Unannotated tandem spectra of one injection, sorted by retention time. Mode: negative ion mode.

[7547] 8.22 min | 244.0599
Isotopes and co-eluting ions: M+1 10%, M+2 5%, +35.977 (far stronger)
(168.0398, 4)|(152.0168, 5)|(123.9931, 7)|(122.9859, 7)|(96.9688, 27)|(95.9599, 36)|(78.9576, 100)|(61.0219, 2)|(60.9934, 35)|(59.0125, 12)

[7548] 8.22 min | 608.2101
(404.9867, 11)|(404.0032, 11)|(386.9780, 11)|(385.9808, 11)|(323.0244, 11)|(304.0550, 16)|(300.0476, 11)|(284.0327, 11)|(242.9425, 11)|(242.0716, 50)|(168.0434, 100)|(123.9915, 11)|(122.9828, 11)|(96.9688, 27)|(95.9641, 41)|(78.9601, 32)|(60.9923, 11)|(59.0125, 37)

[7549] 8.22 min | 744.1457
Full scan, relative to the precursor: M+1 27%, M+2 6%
(646.1845, 3)|(646.1631, 4)|(646.1416, 4)|(622.0223, 3)|(608.0835, 3)|(608.0454, 3)|(561.0705, 3)|(463.1043, 6)|(378.0057, 7)|(280.0306, 30)|(242.0781, 6)|(194.9452, 100)|(176.9396, 12)|(168.0416, 9)|(96.9660, 6)

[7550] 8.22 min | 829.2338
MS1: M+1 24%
(646.1631, 24)|(628.1526, 9)|(463.0922, 8)|(445.0827, 6)|(378.0112, 3)|(280.0306, 100)|(194.9491, 6)|(96.9688, 20)

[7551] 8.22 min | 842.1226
(745.1222, 10)|(744.1406, 60)|(659.0639, 10)|(646.1595, 51)|(561.0872, 50)|(561.0538, 16)|(543.0482, 5)|(475.9926, 16)|(475.9712, 5)|(463.0892, 5)|(378.0084, 30)|(360.0061, 5)|(292.9152, 5)|(281.0284, 5)|(280.0306, 57)|(194.9452, 100)|(176.9340, 21)|(96.9715, 21)

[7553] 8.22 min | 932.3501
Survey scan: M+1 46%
(932.3382, 100)|(914.3246, 6)|(829.2416, 6)|(829.1971, 3)|(826.2783, 3)|(826.2621, 6)|(749.1319, 3)|(744.1214, 3)|(646.1559, 6)|(561.0872, 3)|(378.0248, 6)|(378.0057, 3)|(285.1230, 3)|(280.0329, 9)|(194.9510, 16)|(194.9412, 6)|(176.9321, 6)

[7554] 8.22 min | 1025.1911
(1025.1860, 21)|(932.3511, 42)|(932.3039, 14)|(928.2111, 14)|(928.1897, 14)|(927.1968, 100)|(842.1098, 27)|(829.2254, 27)|(744.1981, 14)|(744.1521, 71)|(646.1774, 7)|(646.1345, 7)|(622.0189, 7)|(561.0505, 7)|(378.0139, 14)|(280.0400, 14)|(194.9432, 27)|(176.9321, 7)

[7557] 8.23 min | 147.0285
(85.0295, 100)|(78.9589, 100)|(57.0304, 50)

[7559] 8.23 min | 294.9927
(199.0036, 5)|(168.0434, 5)|(155.0095, 3)|(154.9990, 7)|(138.9944, 3)|(136.9856, 3)|(122.9844, 5)|(120.9747, 3)|(111.0073, 68)|(96.9660, 3)|(85.0282, 3)|(78.9601, 100)|(67.0207, 11)|(59.0125, 37)

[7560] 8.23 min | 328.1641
(266.0450, 3)|(222.0579, 3)|(198.9957, 3)|(172.0414, 3)|(168.0379, 3)|(154.9973, 3)|(145.0983, 100)|(136.9610, 3)|(128.0325, 3)|(123.0545, 3)|(122.9813, 3)|(118.9509, 5)|(111.0058, 10)|(100.0044, 3)|(96.9715, 13)|(78.9601, 5)|(42.9981, 3)

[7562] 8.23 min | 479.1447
(479.1401, 40)|(380.0136, 20)|(350.1067, 40)|(332.0929, 60)|(285.0187, 20)|(282.0352, 20)|(264.0982, 20)|(263.0739, 20)|(263.0625, 40)|(256.9114, 20)|(245.0715, 40)|(245.0583, 20)|(221.0582, 60)|(191.0081, 20)|(158.9211, 20)|(134.0300, 40)|(128.0325, 100)|(78.9576, 40)

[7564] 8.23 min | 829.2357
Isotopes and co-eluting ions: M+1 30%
(829.2375, 5)|(646.1702, 21)|(646.1452, 11)|(628.1633, 10)|(463.0953, 10)|(445.1124, 4)|(445.0768, 4)|(280.0353, 100)|(202.9498, 5)|(96.9674, 12)|(78.9539, 4)

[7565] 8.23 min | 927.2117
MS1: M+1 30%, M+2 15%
(927.2053, 27)|(829.2294, 43)|(745.1337, 21)|(744.1444, 94)|(727.1244, 11)|(726.1358, 11)|(646.1702, 79)|(628.1386, 11)|(561.0805, 21)|(561.0671, 11)|(543.0646, 11)|(463.0832, 11)|(378.0276, 11)|(378.0112, 21)|(280.0353, 100)|(194.9432, 68)|(176.9302, 26)|(96.9688, 21)

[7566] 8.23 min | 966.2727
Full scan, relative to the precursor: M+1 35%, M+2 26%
(927.5562, 25)|(829.2659, 25)|(829.2254, 25)|(767.2193, 25)|(749.2396, 25)|(744.1329, 50)|(726.1358, 25)|(646.1452, 25)|(561.0705, 50)|(378.0084, 25)|(280.0329, 100)|(194.9432, 75)|(176.9471, 25)|(176.9302, 25)

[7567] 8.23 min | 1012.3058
(1012.3190, 84)|(1012.2922, 95)|(966.2832, 9)|(843.2601, 4)|(830.2980, 4)|(830.2697, 9)|(830.2089, 9)|(829.2294, 100)|(812.2501, 4)|(811.2252, 30)|(647.1707, 4)|(646.1595, 46)|(628.1808, 13)|(628.1492, 17)|(628.1140, 4)|(463.0983, 17)|(280.0423, 45)|(78.9576, 4)

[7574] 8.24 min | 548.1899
(504.1346, 25)|(470.1189, 25)|(403.0042, 25)|(365.0440, 25)|(306.0724, 25)|(306.0381, 50)|(280.0424, 25)|(280.0213, 25)|(202.9478, 25)|(190.9538, 25)|(168.0453, 75)|(158.9283, 25)|(122.9844, 100)|(96.9702, 75)|(78.9551, 25)

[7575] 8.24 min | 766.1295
(707.2266, 10)|(583.0864, 10)|(583.0559, 100)|(565.0518, 65)|(505.9567, 10)|(399.9859, 38)|(381.9857, 19)|(306.0479, 10)|(280.0330, 29)|(216.9307, 58)|(198.9225, 10)|(198.9106, 10)|(122.9860, 19)|(96.9647, 10)

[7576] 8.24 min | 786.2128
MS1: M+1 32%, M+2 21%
(685.1418, 100)|(603.0354, 50)|(585.0118, 50)|(583.0559, 100)|(583.0355, 100)|(504.9237, 50)|(419.9886, 100)|(381.9693, 50)|(306.0503, 50)|(216.9328, 100)|(96.9660, 50)

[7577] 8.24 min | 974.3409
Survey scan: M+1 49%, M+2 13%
(974.3459, 60)|(914.3377, 100)|(914.3037, 80)|(855.2294, 40)|(855.2130, 40)|(825.2530, 20)|(811.2175, 80)|(808.6862, 20)|(791.0973, 20)|(786.2437, 20)|(731.2377, 40)|(672.1982, 20)|(672.1545, 20)|(628.1952, 40)|(628.1705, 80)|(628.1459, 80)|(425.0894, 20)|(306.0503, 20)

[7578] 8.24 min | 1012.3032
(1012.3060, 54)|(994.3250, 7)|(830.2052, 10)|(829.2297, 100)|(811.2216, 16)|(717.2427, 3)|(672.1763, 3)|(647.1710, 3)|(646.1597, 33)|(646.1204, 6)|(628.1952, 3)|(628.1564, 24)|(628.1036, 3)|(463.1045, 7)|(306.0602, 3)|(280.0448, 20)|(96.9730, 7)|(78.9564, 3)

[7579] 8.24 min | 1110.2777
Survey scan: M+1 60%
(1110.2811, 100)|(1013.3032, 8)|(1012.2881, 69)|(928.2242, 8)|(927.2142, 75)|(909.2166, 26)|(909.1614, 8)|(829.2297, 21)|(744.1523, 23)|(744.1217, 16)|(646.1705, 8)|(646.1490, 8)|(561.0773, 8)|(280.0330, 21)|(194.9413, 8)|(176.9340, 4)|(96.9757, 4)|(96.9647, 4)

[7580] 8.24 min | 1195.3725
(1177.3273, 15)|(1110.2344, 7)|(1013.3345, 7)|(1012.3149, 86)|(1012.2836, 100)|(994.3294, 30)|(994.2895, 37)|(927.1971, 7)|(829.2419, 22)|(829.2014, 15)|(811.2335, 7)|(811.1975, 7)|(646.1705, 15)|(646.1490, 15)|(628.1740, 7)|(628.1318, 7)

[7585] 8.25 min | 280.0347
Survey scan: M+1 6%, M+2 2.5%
(96.9702, 100)|(78.9589, 51)

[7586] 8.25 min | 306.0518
(179.0411, 4)|(167.0432, 4)|(166.0965, 4)|(160.0018, 4)|(153.0616, 7)|(146.0460, 4)|(145.0560, 4)|(143.0441, 21)|(141.0679, 4)|(137.0712, 4)|(128.0405, 16)|(122.9860, 39)|(109.0749, 4)|(99.0568, 11)|(97.0408, 4)|(96.9730, 100)|(78.9589, 60)|(74.0242, 4)

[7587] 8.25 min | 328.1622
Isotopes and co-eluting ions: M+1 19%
(185.0546, 3)|(167.0432, 3)|(145.0966, 100)|(145.0611, 3)|(136.9594, 9)|(128.0389, 3)|(122.9891, 6)|(118.9571, 6)|(118.9433, 3)|(111.0117, 6)|(110.0250, 3)|(99.0582, 3)|(96.9688, 11)|(85.0321, 3)|(78.9614, 14)|(56.9943, 3)

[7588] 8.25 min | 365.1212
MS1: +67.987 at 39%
(182.0525, 20)|(168.0453, 20)|(168.0362, 20)|(153.0338, 20)|(145.0983, 100)|(118.9479, 20)|(96.9660, 40)|(80.9629, 20)|(78.9589, 100)

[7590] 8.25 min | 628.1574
(628.1529, 8)|(445.0918, 67)|(386.0362, 4)|(386.0168, 23)|(262.0222, 35)|(248.0060, 4)|(202.9538, 100)|(190.9441, 4)|(168.0508, 12)|(158.9194, 4)|(96.9730, 4)|(78.9589, 16)

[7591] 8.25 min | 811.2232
(628.1494, 100)|(628.1142, 22)|(628.0332, 7)|(536.5811, 7)|(445.0948, 30)|(386.0141, 15)|(262.0199, 15)|(202.9518, 22)|(168.0417, 7)|(122.9829, 7)

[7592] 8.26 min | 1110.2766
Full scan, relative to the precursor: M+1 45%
(1050.2216, 12)|(1013.3210, 12)|(1013.2853, 12)|(1012.3060, 100)|(928.2414, 12)|(927.2271, 95)|(927.1885, 92)|(909.2377, 12)|(909.1826, 36)|(829.2136, 18)|(744.1523, 24)|(726.1247, 12)|(628.1740, 12)|(561.0873, 12)|(202.9518, 6)|(194.9472, 18)|(176.9284, 12)|(96.9688, 6)

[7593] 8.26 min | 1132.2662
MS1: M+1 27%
(1132.2539, 100)|(1110.2625, 23)|(1012.2747, 23)|(949.2417, 23)|(949.1941, 64)|(949.1422, 23)|(931.1934, 58)|(931.1677, 47)|(931.1119, 12)|(927.1800, 12)|(909.1869, 12)|(829.1934, 12)|(766.1302, 12)|(766.1108, 23)|(766.0641, 12)|(748.1133, 12)|(445.0740, 12)|(280.0283, 12)

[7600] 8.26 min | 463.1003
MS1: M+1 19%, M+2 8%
(280.0355, 13)|(128.0405, 2)|(96.9688, 100)|(78.9589, 12)

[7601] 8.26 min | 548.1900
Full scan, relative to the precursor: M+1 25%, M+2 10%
(530.1366, 13)|(530.1107, 13)|(512.1102, 13)|(437.0475, 13)|(386.0087, 13)|(306.0824, 13)|(306.0529, 26)|(306.0381, 26)|(280.0331, 75)|(280.0190, 13)|(272.0723, 13)|(262.0291, 26)|(202.9459, 13)|(182.0241, 13)|(168.0490, 52)|(122.9860, 100)|(96.9702, 83)|(78.9614, 39)

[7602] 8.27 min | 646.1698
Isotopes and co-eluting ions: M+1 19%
(463.0986, 3)|(280.0355, 100)|(202.9499, 2)|(190.9461, 2)|(176.9378, 2)|(96.9688, 81)|(78.9589, 4)

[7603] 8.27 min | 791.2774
(646.1813, 6)|(629.1536, 6)|(628.1636, 52)|(608.0631, 6)|(548.1721, 6)|(445.0830, 19)|(425.1359, 9)|(425.0808, 11)|(351.0962, 6)|(306.0455, 14)|(280.0378, 61)|(243.0938, 6)|(242.0783, 100)|(202.9579, 6)|(168.0435, 18)|(122.9829, 6)|(96.9716, 26)|(78.9577, 6)

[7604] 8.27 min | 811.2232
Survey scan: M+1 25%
(628.1566, 100)|(628.0862, 11)|(548.2017, 11)|(525.0597, 6)|(446.0915, 6)|(445.1008, 23)|(445.0830, 78)|(425.0635, 6)|(386.0197, 6)|(351.1040, 6)|(306.0504, 17)|(280.0425, 17)|(262.0086, 6)|(248.0105, 6)|(242.0783, 71)|(202.9479, 11)|(168.0435, 17)|(78.9589, 6)

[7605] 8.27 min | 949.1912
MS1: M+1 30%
(949.1857, 40)|(931.1808, 60)|(766.1266, 100)|(766.0916, 100)|(765.9749, 20)|(748.1597, 20)|(748.1290, 80)|(628.1636, 40)|(583.0662, 80)|(583.0222, 20)|(565.0452, 60)|(527.8872, 20)|(399.9861, 20)|(381.9831, 40)|(306.0529, 20)|(280.0355, 40)|(242.0717, 20)|(202.9459, 20)

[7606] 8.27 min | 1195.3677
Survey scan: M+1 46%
(1195.3799, 100)|(1177.3566, 5)|(1013.3169, 8)|(1012.3063, 51)|(1012.2213, 5)|(994.2765, 13)|(994.2366, 5)|(994.1835, 3)|(829.2624, 5)|(829.2300, 11)|(829.1774, 3)|(811.2057, 5)|(766.1110, 3)|(646.1778, 3)|(646.1599, 5)|(628.1813, 3)|(628.1425, 5)|(280.0402, 3)

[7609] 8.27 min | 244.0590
(167.0323, 5)|(152.0135, 13)|(123.9932, 14)|(122.9829, 5)|(96.9688, 28)|(95.9614, 69)|(80.9655, 2)|(78.9589, 100)|(61.0198, 2)|(60.9946, 44)|(59.0126, 4)

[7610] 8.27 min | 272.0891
(171.0000, 4)|(167.0287, 4)|(152.0135, 8)|(152.0048, 4)|(143.0492, 8)|(128.0342, 4)|(123.9900, 8)|(122.9922, 4)|(122.9798, 4)|(109.0383, 4)|(96.9716, 65)|(95.9641, 25)|(88.9876, 4)|(78.9564, 100)|(60.9957, 8)

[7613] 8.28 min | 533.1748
(533.1821, 100)|(404.1277, 50)|(386.1108, 50)|(275.0844, 50)|(239.0620, 50)|(146.0410, 50)|(128.0390, 100)|(96.9661, 50)|(78.9589, 100)

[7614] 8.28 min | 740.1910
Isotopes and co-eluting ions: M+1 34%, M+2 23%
(740.1868, 100)|(722.2000, 5)|(722.1584, 5)|(722.1434, 3)|(612.1412, 3)|(611.1508, 17)|(593.1355, 3)|(467.0895, 5)|(435.1109, 9)|(433.1055, 14)|(417.1083, 3)|(415.0962, 3)|(401.1335, 7)|(306.0799, 5)|(272.0862, 3)|(254.0726, 2)|(239.0598, 2)|(128.0278, 2)

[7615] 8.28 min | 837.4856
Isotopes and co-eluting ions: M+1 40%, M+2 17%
(837.4805, 100)|(741.1926, 22)|(740.2327, 7)|(740.2174, 15)|(740.1754, 48)|(722.1736, 15)|(611.1265, 7)|(436.1198, 7)|(435.1080, 7)|(401.1137, 7)|(306.0701, 7)|(254.0704, 7)

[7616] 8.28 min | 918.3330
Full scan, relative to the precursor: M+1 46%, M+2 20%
(918.3362, 100)|(915.4387, 2)|(915.4090, 1)|(900.2904, 3)|(837.4846, 4)|(837.4521, 2)|(827.2808, 1)|(827.2566, 1)|(826.2950, 2)|(826.2546, 2)|(740.2059, 1)|(740.1639, 1)|(740.1524, 2)|(586.2123, 1)|(271.1067, 1)|(271.0951, 1)

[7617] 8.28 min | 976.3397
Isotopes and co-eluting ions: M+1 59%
(976.3342, 100)|(958.3203, 10)|(958.3029, 4)|(918.3746, 3)|(918.3320, 15)|(861.3139, 3)|(837.5131, 1)|(837.4724, 1)|(837.4196, 1)|(813.2401, 3)|(813.2000, 1)|(811.1697, 1)|(794.2149, 1)|(630.1374, 1)|(629.1501, 1)|(611.1300, 1)|(194.9531, 1)|(96.9661, 1)

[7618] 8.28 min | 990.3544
(990.3459, 100)|(976.3210, 5)|(972.3647, 5)|(972.2947, 2)|(958.2941, 2)|(918.3660, 2)|(918.3362, 5)

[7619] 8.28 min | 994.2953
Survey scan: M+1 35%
(992.6865, 12)|(992.6069, 12)|(992.4032, 12)|(991.3765, 12)|(991.1332, 12)|(990.3548, 23)|(990.3194, 74)|(976.3474, 23)|(812.2106, 12)|(812.0905, 12)|(811.2698, 23)|(811.2178, 100)|(811.0857, 12)|(628.1636, 47)|(386.0087, 12)|(78.9564, 12)

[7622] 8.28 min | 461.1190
(435.1163, 50)|(272.0882, 100)|(210.0896, 50)|(168.0379, 50)|(160.0106, 50)|(131.0856, 100)|(128.0356, 100)|(128.0245, 50)|(96.9701, 50)|(94.9810, 50)

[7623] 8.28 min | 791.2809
(628.1630, 54)|(608.2150, 8)|(548.2043, 16)|(548.1747, 8)|(445.0885, 22)|(425.0804, 12)|(351.1010, 8)|(306.0550, 24)|(280.0258, 8)|(259.9222, 4)|(243.0826, 4)|(242.0758, 100)|(202.9477, 8)|(179.0428, 4)|(168.0452, 45)|(122.9828, 8)|(96.9756, 8)|(78.9588, 4)

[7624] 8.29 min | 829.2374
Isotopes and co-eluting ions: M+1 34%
(829.2413, 7)|(646.2092, 4)|(646.1556, 31)|(628.1524, 22)|(463.1011, 13)|(445.0915, 3)|(281.0354, 3)|(280.0352, 100)|(242.0802, 8)|(168.0434, 5)|(96.9715, 22)|(78.9613, 4)

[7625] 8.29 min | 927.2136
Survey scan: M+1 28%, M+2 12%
(927.2092, 15)|(829.2413, 54)|(744.1212, 60)|(726.1279, 19)|(646.1628, 67)|(628.1559, 19)|(561.0703, 29)|(463.0951, 11)|(463.0739, 7)|(378.0110, 19)|(377.9892, 11)|(360.0006, 7)|(280.0399, 86)|(194.9471, 100)|(176.9526, 7)|(176.9320, 19)|(96.9687, 15)|(78.9588, 7)

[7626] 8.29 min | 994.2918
(994.2976, 100)|(992.6014, 20)|(992.3933, 20)|(829.2048, 10)|(812.2017, 10)|(811.2169, 81)|(744.1633, 10)|(744.1403, 20)|(646.1771, 30)|(646.1521, 20)|(628.1559, 40)|(561.0736, 30)|(544.1750, 10)|(378.0274, 10)|(378.0137, 30)|(280.0258, 40)|(194.9471, 30)|(176.9433, 10)

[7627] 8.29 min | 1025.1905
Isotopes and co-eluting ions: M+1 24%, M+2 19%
(1025.1857, 12)|(928.2064, 15)|(927.2220, 100)|(909.2116, 6)|(842.1054, 22)|(829.2372, 18)|(829.1805, 6)|(744.1403, 53)|(744.0905, 6)|(726.1241, 9)|(659.0565, 9)|(646.1664, 12)|(561.0703, 12)|(378.0165, 6)|(280.0305, 6)|(194.9490, 22)|(176.9433, 9)|(78.9576, 3)

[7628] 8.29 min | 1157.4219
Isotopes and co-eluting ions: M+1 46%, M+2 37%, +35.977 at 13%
(1098.3593, 15)|(1097.4235, 58)|(1097.3815, 100)|(1038.3151, 10)|(1038.2834, 15)|(995.2682, 15)|(994.2843, 36)|(994.2578, 25)|(914.3200, 15)|(811.2409, 10)|(811.2129, 10)|(426.0196, 5)|(425.0746, 15)|(323.0218, 5)|(280.0422, 5)|(280.0258, 5)|(194.9372, 10)|(176.9451, 10)

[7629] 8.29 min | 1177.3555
(1173.6506, 13)|(1097.3583, 26)|(995.2460, 13)|(994.3685, 13)|(994.3198, 82)|(994.2578, 100)|(811.2329, 38)|(811.1929, 13)|(811.1689, 13)|(425.0746, 13)|(96.9715, 26)

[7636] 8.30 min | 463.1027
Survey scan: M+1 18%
(306.0698, 4)|(304.0622, 8)|(280.0375, 3)|(272.0882, 3)|(210.0896, 3)|(197.0519, 3)|(182.0922, 3)|(179.0410, 3)|(175.0140, 4)|(168.0397, 12)|(160.0070, 6)|(143.0406, 8)|(128.0372, 8)|(96.9673, 100)|(78.9576, 16)

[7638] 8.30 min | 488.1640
(383.1232, 100)|(359.1214, 50)|(272.0859, 50)|(267.1026, 50)|(179.0447, 50)|(153.0546, 50)|(131.0454, 50)|(122.9812, 50)|(113.0298, 50)|(96.9729, 50)|(96.9660, 50)|(78.9551, 50)

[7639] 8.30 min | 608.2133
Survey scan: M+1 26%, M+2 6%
(425.0891, 6)|(387.0083, 6)|(384.9902, 4)|(306.0624, 4)|(306.0403, 4)|(304.0500, 6)|(262.0219, 4)|(243.0804, 4)|(242.0802, 66)|(202.9557, 4)|(169.0522, 4)|(168.0452, 100)|(122.9890, 6)|(78.9588, 6)|(59.0157, 12)

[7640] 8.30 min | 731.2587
(628.1630, 10)|(608.0694, 7)|(446.0762, 3)|(445.0826, 7)|(425.0688, 3)|(386.0027, 3)|(351.1089, 10)|(306.0403, 7)|(280.0422, 3)|(242.0802, 35)|(202.9537, 7)|(168.0434, 100)|(122.9765, 3)

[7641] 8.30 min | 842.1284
(842.1380, 10)|(744.1403, 67)|(659.0565, 10)|(659.0240, 10)|(646.1735, 19)|(646.1485, 29)|(646.1235, 10)|(561.0703, 48)|(543.0677, 10)|(475.9955, 19)|(378.0165, 38)|(280.0352, 29)|(262.0333, 10)|(242.0715, 10)|(194.9412, 100)|(176.9339, 19)|(96.9729, 10)

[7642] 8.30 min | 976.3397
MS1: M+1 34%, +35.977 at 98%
(976.3331, 100)|(958.3149, 11)|(958.2975, 8)|(916.3180, 6)|(813.2112, 6)|(811.2209, 6)|(672.1794, 3)|(646.1521, 3)|(630.1367, 3)|(629.1354, 3)|(628.1384, 3)|(611.1606, 3)|(426.0688, 3)|(378.0192, 6)|(306.0526, 3)|(194.9431, 11)|(176.9395, 6)|(96.9687, 3)

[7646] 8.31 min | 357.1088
(297.0637, 8)|(242.1481, 8)|(224.1441, 8)|(174.9528, 16)|(167.0358, 8)|(152.0117, 16)|(135.0617, 8)|(134.0495, 8)|(132.0915, 16)|(131.0793, 16)|(123.9884, 16)|(122.9906, 16)|(96.9715, 56)|(95.9600, 58)|(78.9576, 100)|(59.0147, 24)

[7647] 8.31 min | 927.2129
(927.2183, 24)|(830.2415, 9)|(829.2417, 59)|(745.1530, 7)|(744.1445, 95)|(726.1738, 7)|(726.1169, 9)|(646.1667, 57)|(628.1528, 7)|(561.0739, 24)|(463.0923, 7)|(378.0085, 61)|(359.9955, 5)|(280.0377, 42)|(194.9432, 100)|(176.9340, 44)|(96.9660, 9)|(78.9564, 7)

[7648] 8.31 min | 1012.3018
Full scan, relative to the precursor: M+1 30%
(1012.3012, 78)|(994.3203, 6)|(830.2576, 6)|(830.2212, 15)|(829.2377, 100)|(812.1821, 3)|(811.2173, 25)|(744.1407, 4)|(647.1565, 3)|(646.1560, 58)|(628.1633, 21)|(561.0706, 3)|(463.1013, 6)|(378.0167, 3)|(280.0330, 51)|(194.9452, 6)|(176.9415, 4)|(96.9715, 7)

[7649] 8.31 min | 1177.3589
(1177.3656, 100)|(1012.3012, 8)|(1012.2654, 4)|(995.3041, 8)|(995.2643, 8)|(994.3026, 54)|(994.2361, 11)|(829.2296, 11)|(829.2053, 8)|(811.2374, 8)|(811.2094, 15)|(646.1846, 8)|(646.1560, 8)|(646.1381, 8)|(628.1176, 4)|(463.1013, 4)|(280.0400, 19)|(280.0236, 4)

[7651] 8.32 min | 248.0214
(140.0533, 40)|(126.0544, 20)|(114.0344, 20)|(82.0666, 100)|(78.9651, 60)|(41.9987, 20)

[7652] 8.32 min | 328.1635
(145.1017, 100)|(118.9525, 8)|(111.0176, 4)|(109.0397, 4)|(96.9715, 16)|(78.9601, 12)|(41.9951, 4)

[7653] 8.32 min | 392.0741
(228.0295, 20)|(216.0479, 20)|(168.0398, 20)|(163.0358, 40)|(145.0949, 100)|(138.9778, 20)|(96.9688, 80)|(78.9639, 60)

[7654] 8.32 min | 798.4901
(798.4850, 100)|(798.4096, 8)|(798.2746, 8)

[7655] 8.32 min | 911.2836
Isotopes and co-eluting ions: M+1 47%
(911.2766, 100)|(851.1987, 17)|(828.2749, 10)|(827.2682, 51)|(798.4850, 10)|(792.1329, 10)|(748.1170, 17)|(668.1494, 13)|(609.0646, 10)|(565.0383, 17)|(485.1411, 20)|(381.9911, 7)|(341.1052, 17)|(323.0952, 13)|(280.0447, 7)|(242.9403, 7)|(179.0523, 7)|(161.0450, 7)

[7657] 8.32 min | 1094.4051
(1094.4191, 100)|(1035.3114, 7)|(1035.2255, 7)|(1034.3170, 7)|(1034.2944, 36)|(1034.2446, 14)|(975.2231, 7)|(931.2274, 7)|(931.1974, 7)|(911.2893, 10)|(869.3032, 7)|(869.2784, 14)|(869.2452, 7)|(827.2966, 10)|(827.2682, 10)|(280.0377, 3)|(179.0523, 3)|(96.9646, 3)

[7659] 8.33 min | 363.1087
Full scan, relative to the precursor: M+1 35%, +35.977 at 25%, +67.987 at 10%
(211.0050, 25)|(180.0727, 50)|(138.9811, 25)|(96.9715, 50)|(78.9613, 100)|(59.0157, 25)

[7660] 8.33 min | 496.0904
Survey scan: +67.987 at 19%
(320.0838, 20)|(304.0548, 40)|(176.9357, 20)|(170.0291, 20)|(111.0072, 100)

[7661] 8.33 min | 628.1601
(628.1664, 9)|(446.0880, 4)|(445.0884, 60)|(386.0137, 29)|(385.9889, 4)|(355.9940, 4)|(304.0573, 4)|(272.0882, 4)|(262.0287, 79)|(248.0168, 13)|(248.0057, 9)|(202.9536, 100)|(190.9478, 4)|(176.9339, 4)|(168.0379, 9)|(122.9765, 4)|(78.9601, 40)

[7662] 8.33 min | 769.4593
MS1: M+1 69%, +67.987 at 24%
(769.4702, 75)|(751.4138, 15)|(726.4232, 15)|(726.4042, 15)|(725.4388, 100)|(725.3896, 30)|(628.1488, 15)|(587.0284, 15)|(569.0598, 15)|(445.0854, 45)|(386.0054, 30)|(262.0265, 45)|(248.0013, 15)|(202.9516, 45)|(168.0452, 15)

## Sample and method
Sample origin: Homo sapiens
Mass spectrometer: ABI Sciex 6600 TripleTOF
Preparation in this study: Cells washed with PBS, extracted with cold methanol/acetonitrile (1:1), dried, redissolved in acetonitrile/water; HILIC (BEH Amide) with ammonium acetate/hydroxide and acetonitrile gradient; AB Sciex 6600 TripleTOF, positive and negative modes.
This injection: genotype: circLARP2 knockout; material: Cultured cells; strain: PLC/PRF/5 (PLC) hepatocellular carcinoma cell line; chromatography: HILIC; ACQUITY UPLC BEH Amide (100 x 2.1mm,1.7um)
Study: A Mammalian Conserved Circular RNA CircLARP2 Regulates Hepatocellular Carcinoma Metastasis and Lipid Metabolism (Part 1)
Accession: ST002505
